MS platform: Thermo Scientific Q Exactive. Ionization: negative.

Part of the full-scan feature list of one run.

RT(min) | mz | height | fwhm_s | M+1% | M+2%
1.95 | 98.949 | 1.1e6 | 15 | - | -
2.01 | 473.282 | 2.3e6 | 10 | 32 | 5
2.03 | 265.148 | 1.5e6 | 9 | 13 | 4
2.04 | 325.184 | 3.3e6 | 8 | 19 | 4
2.04 | 339.199 | 1.1e6 | 8 | 20 | 4
2.06 | 209.085 | 9.7e5 | 9 | 10 | 5
2.07 | 311.168 | 3.8e6 | 8 | 18 | 4
2.07 | 297.153 | 1.6e6 | 8 | 17 | 4
2.11 | 300.637 | 1.2e6 | 6 | 31 | -
2.12 | 291.614 | 9.6e5 | 6 | 33 | -
2.13 | 292.622 | 2.7e6 | 6 | 33 | -
2.13 | 293.630 | 1.6e6 | 6 | 34 | -
2.15 | 279.614 | 8.5e6 | 6 | 31 | -
2.15 | 286.622 | 2.1e6 | 6 | 32 | -
2.15 | 314.975 | 1.6e6 | 14 | - | -
2.15 | 239.013 | 1.6e6 | 8 | 10 | 5
2.17 | 278.606 | 1.3e6 | 7 | 31 | -
2.17 | 280.622 | 2.0e6 | 5 | 39 | -
2.17 | 116.907 | 1.2e6 | 8 | - | -
2.19 | 118.904 | 1.2e6 | 8 | - | -
2.20 | 248.080 | 2.3e6 | 6 | 27 | -
2.29 | 295.609 | 1.1e7 | 9 | 31 | -
2.31 | 592.225 | 1.5e6 | 9 | 34 | -
2.31 | 515.304 | 9.5e5 | 8 | 33 | -
2.34 | 327.233 | 7.4e7 | 5 | 25 | 2
2.34 | 248.023 | 8.5e6 | 10 | 7 | 5
2.34 | 294.601 | 1.2e6 | 9 | 29 | -
2.37 | 329.248 | 2.8e7 | 5 | 24 | 3
2.37 | 331.264 | 6.8e6 | 5 | 23 | -
2.37 | 309.279 | 3.6e6 | 5 | 23 | -
2.37 | 286.603 | 2.5e6 | 6 | 28 | -
2.37 | 322.184 | 2.0e6 | 5 | 19 | -
2.37 | 320.169 | 1.1e6 | 5 | 32 | -
2.37 | 297.280 | 1.1e6 | 5 | 22 | -
2.37 | 303.233 | 1.0e8 | 5 | 22 | 2
2.37 | 287.611 | 1.2e7 | 6 | 29 | -
2.38 | 301.217 | 2.1e7 | 5 | 23 | -
2.38 | 305.248 | 1.1e7 | 6 | 22 | 3
2.38 | 307.264 | 5.7e6 | 5 | 22 | 3
2.39 | 283.264 | 1.0e8 | 5 | 20 | 2
2.40 | 281.248 | 7.5e7 | 5 | 20 | -
2.40 | 235.170 | 2.4e6 | 5 | 17 | -
2.40 | 563.504 | 1.1e6 | 4 | 39 | -
2.40 | 269.248 | 4.0e6 | 6 | 19 | 3
2.40 | 447.134 | 3.2e6 | 5 | 25 | -
2.40 | 233.154 | 1.2e6 | 5 | 17 | -
2.41 | 279.233 | 9.3e7 | 5 | 20 | -
2.41 | 537.488 | 1.0e6 | 4 | 41 | -
2.41 | 282.153 | 2.7e6 | 5 | 20 | 6
2.41 | 535.472 | 1.2e6 | 4 | 42 | -
2.41 | 267.232 | 1.0e6 | 5 | 19 | -
2.42 | 277.217 | 2.2e6 | 5 | 20 | -
2.42 | 539.504 | 1.1e6 | 4 | - | -
2.42 | 255.233 | 2.0e8 | 5 | 18 | 1
2.42 | 511.472 | 1.5e6 | 4 | 35 | 8
2.43 | 288.619 | 7.8e6 | 7 | 31 | -
2.43 | 253.217 | 4.9e6 | 5 | 18 | -
2.43 | 315.254 | 1.4e6 | 5 | 18 | -
2.43 | 280.137 | 1.3e6 | 4 | 21 | -
2.44 | 388.155 | 4.2e6 | 8 | 28 | 4
2.44 | 348.177 | 1.1e6 | 6 | 40 | -
2.44 | 241.217 | 3.2e6 | 5 | 19 | -
2.46 | 293.176 | 5.7e6 | 4 | 18 | 3
2.46 | 227.201 | 6.6e6 | 5 | 16 | 1
2.46 | 299.201 | 2.2e6 | 5 | 21 | -
2.46 | 195.139 | 2.2e6 | 5 | 13 | -
2.47 | 341.169 | 1.2e6 | 7 | 42 | -
2.47 | 343.227 | 1.1e6 | 5 | 28 | -
2.47 | 223.170 | 9.9e5 | 5 | - | -
2.48 | 297.243 | 2.5e6 | 5 | 21 | 4
2.48 | 129.055 | 1.2e6 | 6 | 7 | -
2.48 | 213.186 | 1.2e6 | 5 | 14 | -
2.48 | 328.162 | 1.1e6 | 12 | - | -
2.48 | 193.123 | 9.9e5 | 4 | 14 | -
2.49 | 242.122 | 3.4e6 | 5 | 12 | 5
2.49 | 253.123 | 3.4e6 | 5 | 19 | -
2.50 | 244.137 | 2.6e6 | 5 | 14 | 5
2.51 | 199.170 | 3.1e6 | 5 | 12 | -
2.53 | 269.212 | 1.5e6 | 6 | 15 | 8
2.54 | 296.617 | 7.0e6 | 6 | 30 | -
2.56 | 299.259 | 1.2e6 | 8 | 20 | -
2.59 | 695.311 | 1.9e6 | 7 | 36 | 8
2.59 | 233.154 | 1.1e6 | 7 | 18 | -
2.60 | 270.618 | 1.2e6 | 5 | 28 | -
2.60 | 138.019 | 1.1e6 | 11 | - | -
2.60 | 171.139 | 3.1e6 | 5 | 11 | -
2.61 | 155.107 | 2.0e6 | 5 | 11 | -
2.62 | 555.272 | 5.1e6 | 6 | 31 | 5
2.63 | 271.228 | 1.0e6 | 6 | 20 | -
2.63 | 166.040 | 9.6e5 | 7 | - | -
2.64 | 165.040 | 8.9e6 | 7 | 4 | -
2.65 | 157.123 | 1.0e7 | 5 | 11 | -
2.65 | 159.030 | 5.4e6 | 9 | 6 | -
2.65 | 149.009 | 1.4e6 | 8 | - | -
2.66 | 343.170 | 5.7e6 | 5 | - | -
2.66 | 205.159 | 8.3e6 | 5 | 15 | 1
2.67 | 333.091 | 1.0e6 | 5 | 19 | -
2.67 | 202.090 | 3.7e6 | 5 | 10 | 5
2.67 | 344.173 | 1.4e6 | 5 | - | -
2.69 | 512.268 | 4.3e6 | 7 | 31 | 4
2.69 | 314.078 | 2.0e6 | 6 | - | -
2.70 | 313.078 | 1.1e7 | 6 | - | -
2.70 | 381.192 | 1.9e6 | 6 | 22 | -
2.70 | 315.075 | 1.3e6 | 6 | - | -
2.70 | 91.022 | 1.5e6 | 4 | 6 | -
2.71 | 80.917 | 6.4e6 | 9 | - | -
2.71 | 78.919 | 5.7e6 | 9 | - | -
2.71 | 211.134 | 1.3e6 | 6 | 13 | -
2.72 | 508.275 | 1.4e6 | 5 | - | -
2.72 | 272.965 | 1.2e6 | 11 | 9 | 36
2.72 | 371.065 | 1.2e6 | 4 | 32 | 16
2.72 | 161.009 | 1.1e6 | 10 | - | -
2.72 | 189.004 | 5.4e6 | 11 | - | -
2.72 | 119.017 | 1.5e6 | 19 | - | -
2.72 | 300.987 | 1.2e6 | 10 | - | -
2.73 | 268.930 | 2.3e6 | 9 | 10 | 90
2.73 | 224.027 | 1.2e6 | 6 | - | -
2.73 | 417.595 | 1.2e6 | 6 | 24 | -
2.74 | 417.321 | 1.7e8 | 6 | 25 | 4
2.74 | 239.059 | 2.3e7 | 5 | - | -
2.74 | 283.264 | 1.6e7 | 7 | 20 | 2
2.74 | 223.028 | 9.7e6 | 6 | 3 | 9
2.74 | 434.265 | 8.0e6 | 5 | 31 | 4
2.74 | 374.244 | 7.2e6 | 5 | 23 | -
2.74 | 507.272 | 4.5e6 | 6 | - | -
2.74 | 143.107 | 3.4e6 | 6 | - | -
2.74 | 403.306 | 3.1e6 | 7 | 19 | -
2.74 | 240.058 | 3.1e6 | 5 | 10 | 6
2.74 | 101.024 | 2.6e6 | 14 | - | -
2.74 | 241.056 | 2.3e6 | 5 | - | -
2.74 | 95.952 | 1.1e6 | 2 | - | -
2.74 | 417.055 | 9.8e5 | 5 | - | -
2.74 | 437.226 | 3.6e6 | 5 | 25 | 99
2.74 | 117.019 | 2.3e6 | 10 | 7 | 73
2.74 | 126.905 | 1.7e6 | 10 | - | -
2.74 | 417.048 | 1.2e6 | 7 | - | -
2.75 | 248.997 | 4.0e6 | 12 | - | -
2.75 | 413.290 | 1.3e6 | 6 | 26 | -
2.76 | 89.024 | 1.2e6 | 15 | - | -
2.76 | 389.050 | 2.9e6 | 2 | 25 | -
2.76 | 95.952 | 1.3e6 | 5 | - | -
2.77 | 80.916 | 2.0e7 | 6 | - | -
2.77 | 78.918 | 1.7e7 | 6 | - | -
2.77 | 110.975 | 1.5e7 | 8 | - | -
2.77 | 409.195 | 3.9e6 | 6 | 25 | 96
2.77 | 389.528 | 2.0e6 | 2 | 42 | -
2.77 | 389.290 | 5.1e8 | 7 | 23 | 3
2.77 | 255.233 | 3.7e7 | 7 | 18 | 2
2.77 | 82.954 | 1.4e7 | 8 | - | -
2.77 | 296.617 | 5.8e6 | 6 | 30 | -
2.77 | 84.951 | 5.2e6 | 9 | - | -
2.77 | 365.246 | 5.1e6 | 6 | 22 | 31
2.77 | 389.536 | 3.6e6 | 8 | 23 | -
2.77 | 393.277 | 2.6e6 | 6 | 26 | 31
2.78 | 216.981 | 1.2e7 | 6 | 9 | 5
2.78 | 389.044 | 3.9e6 | 8 | 23 | -
2.78 | 231.992 | 1.2e6 | 5 | 12 | -
2.78 | 329.270 | 1.1e6 | 6 | 24 | -
2.80 | 389.052 | 2.3e6 | 3 | - | -
2.80 | 361.259 | 1.0e7 | 6 | 23 | -
2.80 | 121.029 | 4.7e6 | 15 | 9 | -
2.80 | 375.275 | 4.6e6 | 7 | - | -
2.80 | 431.301 | 3.1e6 | 6 | 28 | -
2.80 | 297.047 | 2.2e6 | 6 | - | -
2.80 | 155.001 | 1.3e6 | 50 | - | -
2.81 | 389.037 | 1.5e6 | 7 | - | -
2.82 | 129.092 | 1.0e6 | 6 | - | -
2.82 | 87.008 | 1.0e6 | 1 | - | -
2.83 | 389.543 | 2.6e6 | 8 | - | -
2.83 | 473.217 | 3.0e7 | 5 | 28 | 5
2.83 | 413.196 | 1.5e6 | 5 | 26 | -
2.84 | 528.262 | 3.4e6 | 5 | 29 | -
2.84 | 119.017 | 1.7e6 | 11 | - | -
2.84 | 373.045 | 1.1e6 | 7 | 29 | -
2.84 | 263.628 | 9.0e6 | 6 | 29 | -
2.84 | 126.905 | 1.3e6 | 8 | - | -
2.84 | 467.155 | 9.5e5 | 12 | - | -
2.86 | 433.316 | 1.4e6 | 5 | - | -
2.87 | 94.980 | 2.2e6 | 32 | - | -
2.87 | 158.061 | 1.9e6 | 13 | - | -
2.87 | 445.186 | 9.8e5 | 5 | 20 | -
2.89 | 87.009 | 3.4e6 | 8 | 4 | -
2.90 | 165.040 | 5.4e6 | 4 | 4 | 7
2.90 | 512.268 | 1.6e7 | 6 | 29 | -
2.91 | 514.283 | 6.9e7 | 5 | 30 | 4
2.91 | 225.062 | 3.3e6 | 4 | 5 | 8
2.91 | 115.076 | 2.3e6 | 7 | - | -
2.91 | 184.025 | 1.3e6 | 15 | 12 | -
2.94 | 144.045 | 6.3e6 | 5 | 10 | -
2.94 | 140.035 | 1.9e6 | 17 | 7 | -
2.95 | 463.327 | 1.8e6 | 4 | 25 | 4
2.97 | 410.200 | 2.5e6 | 5 | 21 | -
2.97 | 134.894 | 1.6e6 | 24 | - | -
2.99 | 365.246 | 7.4e6 | 3 | 20 | 30
2.99 | 393.277 | 2.4e6 | 3 | 24 | 31
2.99 | 192.066 | 1.7e6 | 5 | 12 | -
3.00 | 330.134 | 2.2e6 | 3 | 32 | -
3.00 | 71.013 | 1.9e6 | 9 | - | -
3.01 | 602.345 | 1.0e7 | 5 | 32 | -
3.01 | 619.288 | 6.7e6 | 5 | 32 | 9
3.01 | 578.345 | 4.4e6 | 5 | 30 | -
3.01 | 524.278 | 3.0e6 | 5 | 29 | -
3.01 | 626.346 | 2.3e6 | 5 | 34 | -
3.01 | 599.319 | 2.2e6 | 5 | 34 | 8
3.01 | 580.362 | 1.4e6 | 5 | 35 | -
3.01 | 595.288 | 1.1e6 | 4 | 32 | -
3.01 | 554.346 | 9.6e6 | 5 | 27 | 5
3.01 | 582.377 | 6.0e6 | 5 | 31 | 7
3.01 | 480.309 | 2.1e6 | 5 | 27 | -
3.01 | 661.275 | 1.4e6 | 5 | 30 | -
3.01 | 305.160 | 1.0e6 | 5 | 15 | -
3.01 | 632.300 | 9.5e5 | 5 | 39 | -
3.01 | 476.278 | 9.5e5 | 5 | 25 | -
3.02 | 500.278 | 4.6e6 | 5 | 29 | 3
3.02 | 172.040 | 3.5e6 | 6 | - | -
3.02 | 452.278 | 2.6e6 | 5 | 25 | 4
3.03 | 578.301 | 1.6e7 | 5 | 31 | 30
3.03 | 530.301 | 1.4e7 | 5 | 27 | 32
3.03 | 558.333 | 9.2e6 | 5 | 30 | 33
3.03 | 554.302 | 6.7e6 | 5 | 27 | 26
3.03 | 602.302 | 3.4e6 | 5 | 32 | 28
3.03 | 204.066 | 1.2e6 | 6 | 13 | -
3.03 | 258.055 | 1.0e6 | 7 | - | -
3.04 | 464.301 | 1.7e6 | 6 | 28 | 5
3.04 | 224.067 | 1.5e6 | 7 | - | -
3.04 | 556.318 | 1.9e6 | 5 | 30 | 29
3.11 | 134.047 | 9.9e5 | 46 | - | -
3.13 | 160.842 | 1.4e6 | 2 | - | -
3.13 | 162.839 | 1.3e6 | 2 | - | -
3.17 | 208.934 | 1.2e6 | 23 | - | -
3.20 | 92.928 | 1.6e6 | 41 | - | -
3.20 | 94.925 | 1.0e6 | 41 | - | -
3.23 | 85.999 | 1.3e6 | 41 | - | -
3.44 | 141.017 | 1.2e6 | 37 | - | -
3.96 | 158.061 | 5.1e6 | 37 | 11 | 1
4.02 | 293.176 | 1.6e6 | 15 | 18 | 2
4.03 | 80.917 | 2.0e6 | 34 | - | -
4.04 | 78.919 | 1.7e6 | 34 | - | -
4.13 | 248.997 | 4.0e6 | 19 | 11 | 4
4.13 | 159.030 | 1.1e6 | 23 | - | -
4.17 | 157.123 | 1.5e6 | 11 | 11 | -
4.22 | 143.107 | 1.0e6 | 9 | 9 | -
4.28 | 87.009 | 1.3e6 | 17 | 3 | -
4.28 | 241.073 | 2.2e6 | 4 | 12 | -
4.31 | 514.284 | 1.2e6 | 7 | 29 | 3
4.72 | 254.981 | 2.0e6 | 31 | 7 | 4
6.59 | 168.066 | 5.3e6 | 94 | - | -
6.59 | 204.043 | 1.4e6 | 90 | 9 | -
6.64 | 150.056 | 1.7e6 | 93 | - | -
7.03 | 293.176 | 3.4e6 | 13 | - | -
7.03 | 329.152 | 1.2e6 | 13 | - | -
7.18 | 287.612 | 2.7e6 | 4 | 30 | -
7.18 | 295.609 | 1.9e6 | 5 | 29 | -
7.18 | 288.619 | 1.7e6 | 4 | 33 | -
7.19 | 512.268 | 3.9e6 | 3 | 30 | -
7.19 | 219.037 | 1.7e6 | 57 | - | -
7.19 | 452.278 | 1.6e6 | 4 | 24 | -
7.19 | 480.309 | 1.4e6 | 4 | 25 | -
7.19 | 554.345 | 1.1e6 | 3 | 27 | -
7.20 | 514.283 | 2.2e7 | 4 | 29 | 4
7.20 | 530.301 | 1.3e7 | 4 | 27 | 32
7.20 | 578.301 | 1.2e7 | 4 | 31 | 31
7.20 | 558.333 | 7.4e6 | 4 | 31 | 32
7.20 | 554.301 | 5.8e6 | 4 | 29 | 28
7.20 | 619.288 | 3.6e6 | 4 | 32 | 11
7.20 | 602.301 | 2.6e6 | 4 | 32 | 27
7.20 | 556.317 | 1.6e6 | 4 | 31 | 28
7.20 | 524.277 | 1.3e6 | 4 | 35 | -
7.20 | 500.278 | 2.1e6 | 4 | 28 | -
7.20 | 599.319 | 1.3e6 | 4 | 28 | 7
7.24 | 162.839 | 1.3e6 | 1 | - | -
7.24 | 160.842 | 1.3e6 | 1 | - | -
7.57 | 279.039 | 1.7e6 | 25 | - | -
7.78 | 302.066 | 4.6e6 | 27 | - | -
7.82 | 304.063 | 1.6e6 | 26 | - | -
7.84 | 328.484 | 2.1e6 | 48 | - | -
7.84 | 355.984 | 1.9e6 | 48 | - | -
7.85 | 354.986 | 1.9e6 | 49 | - | -
7.88 | 327.486 | 1.0e6 | 47 | - | -
7.89 | 331.480 | 1.1e6 | 48 | - | -
7.91 | 140.976 | 1.2e7 | 49 | - | -
7.91 | 142.973 | 1.1e7 | 49 | - | -
7.91 | 195.976 | 9.4e6 | 49 | - | -
7.91 | 70.946 | 8.0e6 | 48 | - | -
7.91 | 87.972 | 7.2e6 | 48 | - | -
7.91 | 193.979 | 7.2e6 | 48 | - | -
7.91 | 72.943 | 6.2e6 | 48 | - | -
7.91 | 89.969 | 5.2e6 | 48 | - | -
7.91 | 197.973 | 4.8e6 | 48 | - | -
7.91 | 144.970 | 3.8e6 | 48 | - | -
7.91 | 301.982 | 2.4e6 | 49 | - | -
7.91 | 123.949 | 2.4e6 | 49 | - | -
7.91 | 125.946 | 2.3e6 | 49 | - | -
7.91 | 248.979 | 2.1e6 | 49 | - | -
7.91 | 303.979 | 2.0e6 | 49 | - | -
7.91 | 106.923 | 1.4e6 | 49 | - | -
7.91 | 250.976 | 1.4e6 | 48 | - | -
7.91 | 108.920 | 1.3e6 | 48 | - | -
7.91 | 246.982 | 1.3e6 | 48 | - | -
7.91 | 299.985 | 1.1e6 | 48 | - | -
7.91 | 199.970 | 1.0e6 | 48 | - | -
7.92 | 330.481 | 1.9e6 | 48 | - | -
7.92 | 462.989 | 1.6e6 | 48 | - | -
7.92 | 409.986 | 1.4e6 | 49 | - | -
7.92 | 74.940 | 1.2e6 | 48 | - | -
7.92 | 464.986 | 1.1e6 | 49 | - | -
7.92 | 329.483 | 2.3e6 | 47 | - | -
7.92 | 356.983 | 2.1e6 | 48 | - | -
7.92 | 357.981 | 1.1e6 | 48 | - | -
7.99 | 101.024 | 1.5e6 | 8 | 5 | -
8.00 | 124.991 | 1.6e6 | 6 | 3 | 5
8.03 | 216.981 | 2.1e6 | 8 | 8 | 5
8.03 | 94.925 | 1.1e6 | 60 | - | -
8.04 | 92.928 | 1.6e6 | 61 | - | -
8.08 | 132.012 | 1.2e6 | 13 | 4 | -
8.10 | 139.984 | 1.2e6 | 7 | - | -
8.10 | 157.036 | 1.8e6 | 13 | 5 | -
8.10 | 129.019 | 1.3e6 | 17 | - | -
8.13 | 122.975 | 1.3e6 | 16 | - | -
8.15 | 261.055 | 1.4e6 | 15 | 11 | 4
8.15 | 155.911 | 1.2e6 | 11 | 12 | 76
8.15 | 134.894 | 1.4e6 | 22 | - | -
8.16 | 134.047 | 1.3e6 | 43 | - | -
8.16 | 182.930 | 5.9e6 | 10 | 13 | 45
8.16 | 226.996 | 2.8e6 | 24 | 7 | 34
8.16 | 160.842 | 1.9e6 | 15 | 3 | 96
8.22 | 209.949 | 1.3e7 | 17 | 12 | 2
8.25 | 211.946 | 1.9e6 | 17 | - | -
8.29 | 195.810 | 1.5e6 | 27 | - | -
8.29 | 197.808 | 1.9e6 | 27 | - | -
8.55 | 103.040 | 1.2e7 | 11 | 5 | -
8.55 | 89.024 | 1.2e7 | 16 | - | -
8.65 | 189.040 | 1.2e7 | 10 | 8 | 1
8.82 | 146.082 | 1.1e6 | 10 | 7 | -
8.82 | 218.103 | 8.4e7 | 10 | 10 | 1
8.82 | 254.080 | 8.9e6 | 11 | 10 | 33
8.82 | 438.217 | 1.4e6 | 7 | - | -
8.84 | 281.099 | 1.1e7 | 11 | 10 | -
8.84 | 437.213 | 7.2e6 | 7 | - | -
8.96 | 204.085 | 1.7e6 | 26 | - | -
9.00 | 203.082 | 1.3e7 | 27 | - | -
9.00 | 119.035 | 1.2e6 | 29 | - | -
9.02 | 164.071 | 8.4e7 | 30 | 10 | -
9.05 | 147.045 | 3.3e6 | 28 | - | -
9.05 | 164.003 | 1.0e6 | 3 | - | -
9.07 | 130.135 | 9.6e5 | 2 | - | -
9.08 | 164.004 | 9.5e5 | 3 | 10 | -
9.11 | 130.040 | 1.1e6 | 4 | - | -
9.15 | 130.039 | 1.3e6 | 2 | - | -
9.16 | 160.061 | 4.0e6 | 8 | 8 | -
9.22 | 130.134 | 1.7e6 | 6 | - | -
9.24 | 146.966 | 3.9e6 | 29 | - | -
9.24 | 116.035 | 3.1e6 | 9 | 4 | -
9.24 | 130.039 | 1.9e6 | 2 | 7 | -
9.24 | 126.905 | 1.5e6 | 34 | - | -
9.27 | 201.025 | 2.4e6 | 40 | - | -
9.27 | 349.080 | 1.4e6 | 8 | - | -
9.28 | 268.122 | 1.6e6 | 10 | - | -
9.28 | 179.038 | 1.5e6 | 30 | 7 | -
9.30 | 130.039 | 2.1e6 | 3 | - | -
9.31 | 130.040 | 2.0e6 | 7 | - | -
9.33 | 130.136 | 1.7e6 | 3 | - | -
9.34 | 75.008 | 2.0e6 | 18 | - | -
9.36 | 146.046 | 4.2e6 | 6 | 6 | -
9.36 | 187.072 | 3.7e6 | 7 | 9 | -
9.37 | 237.091 | 1.9e7 | 8 | 9 | 4
9.37 | 128.035 | 9.1e6 | 7 | - | -
9.37 | 337.044 | 7.6e6 | 7 | 11 | 2
9.37 | 360.071 | 3.0e6 | 8 | 12 | 2
9.37 | 231.098 | 2.3e6 | 7 | 10 | -
9.37 | 185.022 | 1.6e6 | 7 | - | -
9.37 | 216.099 | 1.8e6 | 8 | - | -
9.38 | 305.045 | 1.6e6 | 8 | - | -
9.39 | 130.134 | 2.6e6 | 10 | - | -
9.46 | 134.894 | 4.8e6 | 11 | - | -
9.46 | 136.891 | 1.5e6 | 11 | - | -
9.46 | 116.928 | 1.1e6 | 14 | - | -
9.53 | 130.039 | 3.7e6 | 8 | 7 | -
9.56 | 130.087 | 2.9e8 | 31 | 7 | -
9.56 | 226.075 | 1.5e6 | 20 | 7 | -
9.57 | 94.980 | 1.4e6 | 58 | - | -
9.60 | 131.084 | 1.1e6 | 27 | - | -
9.61 | 212.090 | 2.1e6 | 32 | - | -
9.61 | 293.176 | 1.3e6 | 59 | 19 | -
9.62 | 130.039 | 4.0e6 | 7 | - | -
9.62 | 283.163 | 9.8e5 | 17 | - | -
9.65 | 130.135 | 3.8e6 | 12 | - | -
9.81 | 130.039 | 2.3e6 | 3 | - | -
9.85 | 146.966 | 3.4e6 | 31 | - | -
9.86 | 130.038 | 1.3e6 | 2 | - | -
9.87 | 209.949 | 1.4e6 | 27 | 13 | 2
9.89 | 130.135 | 2.2e6 | 7 | - | -
9.94 | 130.041 | 1.5e6 | 3 | - | -
9.96 | 130.135 | 1.9e6 | 4 | - | -
9.96 | 271.004 | 1.3e6 | 40 | - | -
10.00 | 130.134 | 1.9e6 | 4 | - | -
10.05 | 249.022 | 2.1e6 | 24 | - | -
10.06 | 125.010 | 1.3e6 | 36 | - | -
10.06 | 96.045 | 9.8e5 | 18 | 7 | -
10.06 | 140.035 | 2.1e6 | 19 | - | -
